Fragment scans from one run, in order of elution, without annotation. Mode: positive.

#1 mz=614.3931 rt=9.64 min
m/z,intensità
614.3962,0.75
612.5492,0.05
612.3676,0.06
611.6597,0.07
572.1011,0.08
554.4037,0.06
458.3842,0.06
353.2358,0.06
331.1751,0.06
317.2458,0.09
301.2136,0.06
287.2357,0.12
275.1577,0.05
269.1046,0.07
251.0942,0.09
245.0720,0.07
187.0773,0.20
185.0738,0.12
184.0721,1.00
177.0932,0.07
161.0629,0.08
125.0033,0.06

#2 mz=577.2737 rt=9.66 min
m/z,intensità
577.2750,1.00
575.3873,0.04
574.4038,0.03
574.3423,0.05
539.3457,0.05
522.2213,0.06
521.3998,0.03
465.1443,0.03
447.1279,0.06
373.1923,0.03
355.1901,0.03
353.2989,0.04
333.1674,0.03
317.1381,0.03
311.2538,0.04
303.9941,0.04
265.2549,0.04
245.0731,0.04
216.1027,0.04
203.0719,0.03
184.0738,0.13
137.0603,0.04
97.1011,0.04

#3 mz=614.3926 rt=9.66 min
m/z,intensità
614.3941,0.66
612.4397,0.07
612.3956,0.03
595.3232,0.04
557.4106,0.05
481.2256,0.04
464.3788,0.05
381.2968,0.04
351.2481,0.04
348.9652,0.05
346.2917,0.05
337.1033,0.03
334.1655,0.07
333.1649,0.12
305.1427,0.04
294.1320,0.04
269.1007,0.08
251.0951,0.10
205.0932,0.04
188.0753,0.04
186.0744,0.05
185.0744,0.14
184.0736,1.00
166.0641,0.04
125.0005,0.10
104.1062,0.05
77.9747,0.06
52.9144,0.05

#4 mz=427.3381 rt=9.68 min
m/z,intensità
427.3383,1.00
425.3919,0.05
425.3148,0.11
409.3673,0.07
387.2885,0.05
294.9739,0.15
289.0876,0.08
269.1547,0.05
257.1922,0.09
243.1049,0.07
209.0541,0.07
184.0757,0.10
141.1619,0.05

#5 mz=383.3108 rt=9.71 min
m/z,intensità
383.3119,1.00
381.3432,0.06
381.2990,0.09
367.2468,0.06
364.3092,0.07
341.2577,0.07
327.2645,0.08
227.2363,0.05
203.1555,0.07
184.0719,0.05
145.1847,0.07

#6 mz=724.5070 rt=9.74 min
m/z,intensità
724.5102,0.18
722.4431,0.05
722.3907,0.03
721.5729,0.07
720.5560,0.08
708.5662,0.03
690.5458,0.03
647.4442,0.09
646.4429,0.14
632.4202,0.07
601.4559,0.06
585.5142,0.04
403.2746,0.04
365.2649,0.03
348.7722,0.05
337.1065,0.05
333.1682,0.07
185.0769,0.12
184.0732,1.00
163.1491,0.05
113.0725,0.05

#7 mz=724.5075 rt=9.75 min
m/z,intensità
724.5143,0.22
722.5662,0.08
722.4920,0.11
721.5760,0.05
721.5033,0.06
721.4217,0.05
688.5170,0.05
678.4796,0.06
677.4630,0.08
676.4728,0.04
647.4543,0.09
646.4464,0.26
633.4323,0.08
632.4308,0.07
540.4504,0.04
413.2619,0.08
391.1906,0.06
337.1018,0.10
326.2793,0.04
325.2690,0.07
215.1160,0.07
186.0799,0.07
185.0760,0.19
184.0740,1.00
163.1570,0.06

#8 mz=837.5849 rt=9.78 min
m/z,intensità
837.5892,0.43
835.6871,0.21
835.6049,0.05
835.5417,0.04
834.5698,0.09
833.6176,0.05
816.6286,0.03
657.6263,0.05
652.5585,0.04
651.5326,0.07
607.4943,0.03
457.3080,0.03
195.0988,0.05
185.0792,0.07
184.0740,1.00
124.9982,0.04
119.0991,0.05

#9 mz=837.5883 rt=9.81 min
m/z,intensità
837.5904,0.24
835.9274,0.05
835.6779,0.14
834.5819,0.08
834.5188,0.05
786.5060,0.05
758.5130,0.03
687.4391,0.03
673.5539,0.03
657.4764,0.03
496.3597,0.03
413.3216,0.03
391.2503,0.05
365.3070,0.05
352.1575,0.05
204.0847,0.04
196.0695,0.06
186.0727,0.04
185.0784,0.08
184.0744,1.00
168.0765,0.04
104.1092,0.04

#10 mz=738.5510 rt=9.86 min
m/z,intensità
736.5023,0.07
735.5500,0.11
724.5477,0.08
720.5522,0.07
718.4786,0.08
654.4713,0.07
600.4508,0.07
597.5167,0.06
580.4367,0.16
558.4799,0.11
503.3545,0.06
385.2317,0.08
381.2936,0.17
371.2609,0.07
289.2065,0.07
273.2229,0.09
254.2065,0.07
232.2227,0.06
208.1389,0.07
204.0781,0.07
185.0733,0.10
184.0741,1.00
168.0788,0.05
143.0876,0.06
131.0900,0.06
129.0574,0.07
124.9989,0.07
107.0871,0.06

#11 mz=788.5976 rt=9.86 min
m/z,intensità
788.5999,0.10
786.6120,0.06
786.4891,0.08
785.5958,0.04
785.4300,0.04
771.5944,0.04
739.5392,0.04
703.9539,0.04
677.0514,0.04
631.4669,0.03
605.5782,0.04
600.5409,0.06
595.5108,0.06
591.5487,0.04
559.4850,0.05
537.4865,0.07
500.2789,0.03
361.2603,0.03
341.1529,0.05
333.1748,0.04
273.2259,0.03
215.1787,0.03
190.1663,0.05
186.0770,0.04
185.0786,0.05
184.0737,1.00
168.0796,0.05
125.0007,0.03

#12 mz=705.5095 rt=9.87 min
m/z,intensità
705.5139,1.00
703.5096,0.06
703.4248,0.11
702.5273,0.08
702.4395,0.11
688.4890,0.08
631.3909,0.04
583.3948,0.05
564.5025,0.09
435.2223,0.04
433.2359,0.06
389.2621,0.06
385.2381,0.06
381.2988,0.04
364.1104,0.09
349.3118,0.06
345.2757,0.06
311.2549,0.07
291.1951,0.06
285.0042,0.08
201.0747,0.06
185.0775,0.06
184.0742,0.49
166.0573,0.04
163.0453,0.06
125.0603,0.06

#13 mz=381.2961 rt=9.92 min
m/z,intensità
381.2993,1.00
373.2963,0.04
277.1487,0.04
187.1558,0.05
185.0748,0.04
184.0725,0.10
168.0746,0.04
159.1278,0.05
139.1102,0.05
100.0752,0.04

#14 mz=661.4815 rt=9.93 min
m/z,intensità
661.4874,1.00
659.4500,0.15
659.4158,0.06
659.3740,0.05
658.3759,0.10
566.3848,0.08
523.4493,0.05
521.4448,0.08
488.3016,0.05
404.4795,0.08
386.2583,0.10
385.2374,0.27
381.2923,0.08
333.1811,0.06
323.2305,0.06
301.1557,0.11
297.2406,0.06
191.0695,0.08
184.0736,0.44
166.1069,0.08

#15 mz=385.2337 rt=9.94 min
m/z,intensità
385.2345,1.00
383.2914,0.06

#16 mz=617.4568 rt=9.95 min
m/z,intensità
617.4597,1.00
615.3955,0.07
501.7995,0.06
494.5021,0.06
473.3815,0.05
456.3978,0.04
338.1074,0.04
337.1056,0.13
257.1158,0.04
249.1282,0.04
206.0819,0.04
184.0758,0.05

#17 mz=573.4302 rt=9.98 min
m/z,intensità
573.4325,1.00
571.3831,0.13
556.4230,0.04
531.3399,0.06
462.2890,0.05
435.3638,0.09
297.2704,0.08
205.0876,0.10
184.0702,0.09

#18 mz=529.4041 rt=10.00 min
m/z,intensità
529.4061,1.00
527.3647,0.05
527.3206,0.05
355.2171,0.08
338.2133,0.05
337.2280,0.06
305.2457,0.06
297.1123,0.07
282.1419,0.07
281.1363,0.07
245.0936,0.07
226.0730,0.06
225.0791,0.32
208.0683,0.09
207.0634,0.08
189.0602,0.05
186.0815,0.09
185.0843,0.17
179.0722,0.11
167.0668,0.08
151.0785,0.10
133.0702,0.06

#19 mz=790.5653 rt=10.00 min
m/z,intensità
790.5748,0.07
788.6163,0.03
788.5278,0.06
787.6023,0.04
786.6028,0.04
770.5856,0.05
760.4781,0.03
739.5555,0.04
738.5641,0.05
608.4914,0.03
607.4907,0.06
577.4996,0.03
576.4979,0.03
575.4711,0.06
432.1350,0.03
397.2668,0.05
313.1193,0.03
289.1790,0.03
276.2284,0.06
247.2046,0.03
213.0732,0.03
186.0780,0.03
185.0756,0.09
184.0740,1.00
170.0888,0.03
168.0819,0.03
163.0782,0.03
124.9985,0.09

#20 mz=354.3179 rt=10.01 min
m/z,intensità
354.3179,0.35
349.3150,0.06
338.3459,0.10
337.2344,0.07
333.3063,0.06
332.3079,0.22
331.3048,1.00
314.2929,0.14
313.2914,0.57
313.2486,0.09
296.2911,0.05
295.2792,0.23
267.2660,0.07
260.2343,0.05
184.0686,0.06
183.0189,0.08
117.0719,0.07

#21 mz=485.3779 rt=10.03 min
m/z,intensità
485.3784,1.00
483.3663,0.09
483.3354,0.06
423.2760,0.09
225.2555,0.18
225.0777,0.07
184.0800,0.07
155.1777,0.06
141.1620,0.05
121.0654,0.07
107.0899,0.09
104.1102,0.08
100.9825,0.09

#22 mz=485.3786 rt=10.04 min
m/z,intensità
485.3794,1.00
482.3735,0.04
425.3603,0.05
225.2572,0.05
191.1829,0.06
153.0013,0.06
141.1670,0.06

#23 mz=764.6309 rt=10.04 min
m/z,intensità
764.6409,0.20
762.5927,0.08
762.5338,0.06
761.6918,0.05
761.5892,0.07
761.4877,0.04
760.5503,0.04
756.4655,0.03
748.5773,0.03
625.5169,0.03
590.5090,0.04
583.5007,0.05
582.4734,0.04
578.5408,0.03
577.5530,0.06
577.5200,0.03
576.5435,0.04
501.3962,0.06
500.3923,0.09
339.2820,0.05
338.2827,0.04
325.2871,0.03
185.0766,0.06
184.0740,1.00
169.0840,0.04
168.0783,0.32
166.0609,0.04
124.9972,0.06

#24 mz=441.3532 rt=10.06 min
m/z,intensità
441.3544,1.00
439.2330,0.07
399.2503,0.06
223.0939,0.08
156.1416,0.08

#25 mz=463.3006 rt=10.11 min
m/z,intensità
463.3037,1.00
461.4951,0.02
452.3429,0.04
304.6782,0.04
299.1320,0.03
185.1369,0.04
140.0500,0.03

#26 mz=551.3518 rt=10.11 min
m/z,intensità
551.3547,0.95
549.3405,1.00
548.3560,0.05
491.3383,0.06
490.3236,0.06
439.2328,0.12
437.2256,0.07
377.1936,0.08
345.3087,0.08
325.0952,0.06
319.2302,0.08
308.1561,0.08
225.0757,0.12
208.0711,0.06
207.0641,0.12
205.0435,0.07
184.0723,0.16
183.0662,0.05
179.0710,0.14
167.0703,0.22
161.0556,0.06
139.0814,0.07

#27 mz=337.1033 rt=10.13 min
m/z,intensità
337.1060,1.00
335.2866,0.10
335.2163,0.06
335.1241,0.06
334.3036,0.12
320.3329,0.09
319.2944,0.14
301.2928,0.10
293.1790,0.07
266.2563,0.08
263.2367,0.09
249.1488,0.09
207.2123,0.09
193.1978,0.08
163.1497,0.06
151.0371,0.08
135.1134,0.06
123.1174,0.13
111.0801,0.15
105.0682,0.09

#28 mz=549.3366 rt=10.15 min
m/z,intensità
549.3373,1.00
547.4818,0.10
547.3780,0.21
547.3298,0.05
546.3746,0.30
529.3866,0.09
489.3069,0.05
453.3984,0.11
437.2151,0.06
434.2458,0.12
376.1856,0.14
313.1828,0.09
283.2842,0.08
267.7809,0.07
265.0622,0.05
225.0847,0.06
217.1686,0.08
215.1144,0.07
207.0639,0.08
205.0420,0.05
184.1829,0.08
184.0705,0.08
183.0673,0.11
167.0727,0.20
165.0542,0.52
137.0615,0.22
104.1078,0.06

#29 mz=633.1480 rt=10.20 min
m/z,intensità
633.1487,1.00
631.3988,0.13
448.1195,0.05
445.1219,0.05
431.1025,0.08
374.1062,0.05
373.0991,0.19
372.1025,0.08
371.0987,0.05
357.0658,0.06
356.0701,0.05
355.0703,0.05
301.0568,0.04
300.0598,0.05
299.0624,0.08
298.0874,0.05
294.1806,0.07
293.1743,0.12
287.0123,0.06
286.0082,0.07
271.1688,0.06
266.1374,0.06
248.1270,0.08
226.0550,0.04
225.0621,0.08
224.0611,0.07
223.0647,0.12
184.0732,0.08

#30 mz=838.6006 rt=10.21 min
m/z,intensità
838.6055,0.45
836.6899,0.10
836.6215,0.14
835.6848,0.10
835.5372,0.06
835.4547,0.06
834.5867,0.10
834.1410,0.07
822.5850,0.06
817.5884,0.04
791.7685,0.06
773.5927,0.05
712.7507,0.06
696.5015,0.06
659.5786,0.04
643.5709,0.04
613.3629,0.06
501.3809,0.06
499.2767,0.06
343.1613,0.06
324.2085,0.04
305.0500,0.07
278.2470,0.04
185.0753,0.18
184.0742,1.00
137.0164,0.06

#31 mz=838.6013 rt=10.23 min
m/z,intensità
838.5986,0.58
836.6918,0.08
836.5562,0.07
835.6966,0.12
835.6008,0.07
834.5928,0.08
824.6224,0.05
658.5792,0.04
656.5288,0.04
522.6160,0.06
442.2863,0.07
343.2278,0.07
316.1630,0.04
199.1489,0.04
185.0729,0.09
184.0743,1.00
173.1365,0.06
168.0766,0.04
125.0032,0.07
121.1043,0.06

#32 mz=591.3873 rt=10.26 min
m/z,intensità
591.3873,0.47
589.4210,0.07
589.3691,0.05
588.4673,0.04
572.4004,0.07
546.0231,0.04
495.1921,0.05
480.2694,0.06
479.2621,0.09
478.2779,0.04
451.4084,0.11
450.4020,0.20
449.3983,1.00
423.1982,0.05
418.4034,0.05
375.3586,0.03
367.1326,0.05
358.3572,0.09
357.3525,0.10
341.7112,0.05
311.2914,0.09
184.0752,0.06
166.1274,0.05
133.1080,0.05
129.0542,0.07
109.1004,0.08
105.0751,0.03
95.0854,0.11

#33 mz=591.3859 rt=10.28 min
m/z,intensità
591.3876,0.79
589.4232,0.14
579.4304,0.04
551.9418,0.06
517.3692,0.06
479.2568,0.24
451.4098,0.06
450.4007,0.26
449.3991,1.00
419.4067,0.04
375.3528,0.05
367.1370,0.14
357.3499,0.08
353.1548,0.08
311.2893,0.08
311.2575,0.07
221.1318,0.06
161.1326,0.05
135.1094,0.05
129.0546,0.15
93.0687,0.05

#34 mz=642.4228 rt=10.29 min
m/z,intensità
640.5510,0.39
640.4565,0.51
639.4263,0.47
587.3975,0.29
586.4092,0.80
584.3950,0.32
534.3035,0.75
532.2891,0.40
526.3832,0.29
507.2410,0.27
506.3545,0.35
478.3192,0.31
477.3179,0.56
474.2847,0.34
473.2683,0.28
410.2883,0.35
391.2981,0.27
340.1793,0.43
333.1689,0.39
320.1468,0.43
302.1317,0.29
280.1544,1.00
278.1390,0.39
262.1430,0.46
260.1374,0.33
234.1490,0.42
207.1409,0.43
147.0771,0.27

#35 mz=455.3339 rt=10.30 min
m/z,intensità
455.3297,0.04
417.2898,0.03
413.2688,0.03
284.1945,0.11
283.2486,0.04
283.1903,0.34
260.1740,0.04
219.1665,0.04
173.0712,0.04
172.0695,0.07
171.0653,0.31
155.0589,0.04
154.0587,0.14
153.0559,1.00
152.8806,0.03
107.0550,0.04
91.0565,0.04

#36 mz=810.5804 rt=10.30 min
m/z,intensità
810.5729,0.16
808.6559,0.12
808.5826,0.17
808.5035,0.06
807.6613,0.19
807.6059,0.03
807.5490,0.08
807.4760,0.05
806.6759,0.05
806.6042,0.04
793.5970,0.08
792.6073,0.04
781.5891,0.04
778.5749,0.06
777.5355,0.03
727.4358,0.04
694.0342,0.04
632.5614,0.06
558.4999,0.04
484.3421,0.03
477.3183,0.06
411.2629,0.03
309.2700,0.04
185.0744,0.16
184.0732,1.00
143.0852,0.04
125.0008,0.03
104.1080,0.03

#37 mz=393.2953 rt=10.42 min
m/z,intensità
393.2972,0.63
391.2811,0.12
386.8026,0.03
372.0244,0.03
348.3318,0.03
279.1617,0.03
184.0790,0.02
168.0389,0.04
167.0340,0.18
156.0896,0.02
155.0064,0.02
151.0276,0.03
150.0271,0.15
149.0231,1.00
148.9816,0.03
121.0276,0.03
116.9968,0.02
109.1041,0.02
77.9593,0.02

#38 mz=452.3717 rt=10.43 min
m/z,intensità
450.3876,0.04
433.2781,0.06
415.2760,0.07
414.2711,0.18
413.2652,1.00
311.2578,0.07
301.1375,0.04
229.1304,0.04
228.1232,0.17
211.1173,0.16
210.1136,0.44
171.0665,0.08
164.1055,0.10
155.1047,0.04
153.0562,0.10
136.1124,0.11
119.0831,0.06

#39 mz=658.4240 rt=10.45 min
m/z,intensità
658.4278,1.00
599.4255,0.11
598.4036,0.07
548.3215,0.04
546.2997,0.04
538.3880,0.08
487.2868,0.04
486.2833,0.09
466.3278,0.04
465.3207,0.07
426.2632,0.12
413.2615,0.04
403.2095,0.04
317.1783,0.04
315.1444,0.04
310.1607,0.06
293.1578,0.06
292.1493,0.08
275.1432,0.03
274.1405,0.15
269.1458,0.05
256.1377,0.04
246.1490,0.14
228.1394,0.10
223.1399,0.04
184.0741,0.10
133.0737,0.03
125.0003,0.04

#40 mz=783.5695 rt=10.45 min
m/z,intensità
781.5727,0.04
780.6068,0.05
780.5577,0.06
600.5845,0.02
500.2801,0.03
474.3553,0.06
415.2745,0.05
414.2699,0.21
413.3393,0.03
413.2673,0.76
395.3072,0.04
394.3021,0.23
393.2963,1.00
392.2896,0.05
391.2817,0.29
337.0933,0.03
311.2526,0.03
302.1470,0.03
301.1390,0.07
279.1541,0.03
257.1894,0.03
185.0743,0.09
184.0740,0.61
168.0710,0.04
151.1178,0.03
135.1188,0.02
104.1068,0.02
51.0817,0.03

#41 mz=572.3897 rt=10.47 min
m/z,intensità
572.3906,1.00
570.4609,0.03
570.3211,0.04
503.3286,0.03
472.3985,0.04
461.2632,0.03
460.2697,0.04
400.2507,0.09
317.1806,0.03
296.2120,0.03
288.1175,0.06
267.1398,0.06
266.1393,0.04
252.0830,0.04
249.1251,0.05
248.1306,0.06
246.1535,0.03
220.1309,0.07
203.1286,0.04
202.1222,0.15
190.1222,0.03
185.1128,0.03
184.0696,0.03
182.1893,0.05
175.1118,0.07
174.1282,0.03
147.0830,0.03
129.0717,0.03

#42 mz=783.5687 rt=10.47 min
m/z,intensità
780.5556,0.02
415.2693,0.06
414.2686,0.25
413.2665,1.00
394.3019,0.06
393.2950,0.29
392.2849,0.19
391.2813,0.62
301.1409,0.09
184.0742,0.12

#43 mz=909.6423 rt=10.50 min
m/z,intensità
909.6473,1.00
906.5973,0.07
906.5541,0.12
905.7264,0.07
905.6786,0.06
905.5829,0.06
652.6190,0.05
652.5381,0.07
359.2460,0.08
253.2841,0.07
199.9310,0.07
185.0761,0.10
184.0748,0.22
125.0078,0.05
123.0819,0.07

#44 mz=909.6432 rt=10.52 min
m/z,intensità
909.6469,1.00
907.5832,0.10
906.5886,0.09
905.6851,0.06
890.6113,0.05
817.5454,0.05
729.5665,0.09
609.5245,0.05
572.3914,0.26
490.4630,0.08
362.2564,0.08
357.2870,0.06
305.9763,0.06
283.0241,0.08
185.0826,0.11
184.0725,0.32

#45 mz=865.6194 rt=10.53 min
m/z,intensità
865.6196,1.00
863.6310,0.11
863.5790,0.07
862.6232,0.10
862.5470,0.05
861.6688,0.05
854.9962,0.04
683.5134,0.05
637.3939,0.05
573.4005,0.10
572.3983,0.04
487.3592,0.06
486.3596,0.04
405.3174,0.04
403.3121,0.05
317.7326,0.05
186.0750,0.03
184.0743,0.22

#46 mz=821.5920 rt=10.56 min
m/z,intensità
821.5956,1.00
819.6926,0.05
819.5594,0.04
819.4812,0.05
818.5763,0.06
808.6359,0.14
800.6183,0.05
781.6107,0.04
657.6208,0.04
656.6141,0.04
646.5776,0.05
486.3449,0.04
403.2192,0.04
361.1564,0.04
355.2835,0.10
352.2619,0.04
304.2099,0.04
300.2881,0.06
290.2516,0.07
272.1850,0.06
266.1487,0.04
185.0747,0.08
184.0728,0.55
181.1377,0.04
177.1229,0.03
168.0788,0.05
135.0725,0.04
125.0038,0.04

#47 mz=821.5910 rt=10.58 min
m/z,intensità
821.5941,0.90
819.5871,0.05
819.5443,0.05
818.5673,0.07
818.4903,0.05
808.6205,0.07
741.9973,0.05
730.5060,0.04
701.4749,0.04
656.6117,0.11
646.5804,0.04
638.6165,0.05
487.3522,0.06
486.3587,0.05
342.1817,0.06
337.1020,0.04
333.1624,0.05
308.2525,0.06
304.8725,0.05
290.2498,0.06
282.2815,0.08
261.2203,0.06
242.2220,0.05
210.1483,0.05
184.0738,1.00
168.0776,0.11
126.0050,0.04
125.0019,0.07

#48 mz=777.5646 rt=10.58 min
m/z,intensità
777.5678,0.92
775.6420,0.05
775.5961,0.05
775.5245,0.03
775.4093,0.05
774.6299,0.03
774.5666,0.04
773.5796,0.06
591.5538,0.12
591.5111,0.05
487.3593,0.07
486.3519,0.12
424.2664,0.04
413.2617,0.05
391.2498,0.04
388.2283,0.03
374.2419,0.03
313.2314,0.03
312.2472,0.03
311.2550,0.03
196.0651,0.03
190.1317,0.03
186.0805,0.03
185.0762,0.11
184.0725,1.00
168.0797,0.09
146.0992,0.04
124.9984,0.08

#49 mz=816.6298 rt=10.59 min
m/z,intensità
816.6254,0.17
814.6360,0.08
814.5660,0.07
813.6239,0.05
812.6066,0.04
794.5759,0.05
769.5688,0.07
757.5118,0.06
656.6166,0.12
643.5184,0.05
632.5627,0.08
631.4768,0.06
517.4068,0.05
486.3491,0.06
431.3499,0.06
355.2769,0.06
282.2819,0.04
276.2330,0.05
265.2631,0.04
253.2684,0.06
208.0046,0.05
186.0745,0.04
185.0743,0.08
184.0736,1.00
177.1209,0.05
139.1112,0.04
111.0401,0.05
108.0821,0.05

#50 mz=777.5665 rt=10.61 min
m/z,intensità
777.5709,0.80
775.6335,0.10
775.5572,0.03
775.4940,0.07
773.5432,0.05
773.4962,0.04
744.5628,0.05
717.4429,0.06
600.5115,0.05
591.5699,0.04
591.5516,0.07
590.5117,0.07
491.3251,0.06
486.3633,0.04
359.2576,0.03
277.1774,0.06
277.1163,0.03
236.1429,0.04
186.1120,0.04
186.0736,0.03
185.0789,0.05
184.0742,1.00
168.0784,0.06
153.1588,0.04
150.0668,0.04
146.9819,0.03
127.9099,0.04
124.9978,0.12

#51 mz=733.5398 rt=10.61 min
m/z,intensità
733.5416,1.00
731.5710,0.11
731.4839,0.08
705.5309,0.05
702.5465,0.04
690.4944,0.05
589.4948,0.04
573.4864,0.09
539.3688,0.04
403.2625,0.03
383.2073,0.03
339.2878,0.03
283.2443,0.05
271.0770,0.03
254.0753,0.04
207.1322,0.05
207.0664,0.04
185.0714,0.04
184.0739,0.44
168.0790,0.08
125.0018,0.06
109.0999,0.04

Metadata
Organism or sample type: Tunicata
MS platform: Bruker Maxis qTOF
Preparation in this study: Tunicate extracts analysed on a Bruker Maxis qTOF mass spectrometer.
Run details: setting: South Africa marine collection; method: Bruker Maxis qTOF; material: tunicate extract
Dataset: South African Tunicate Collection
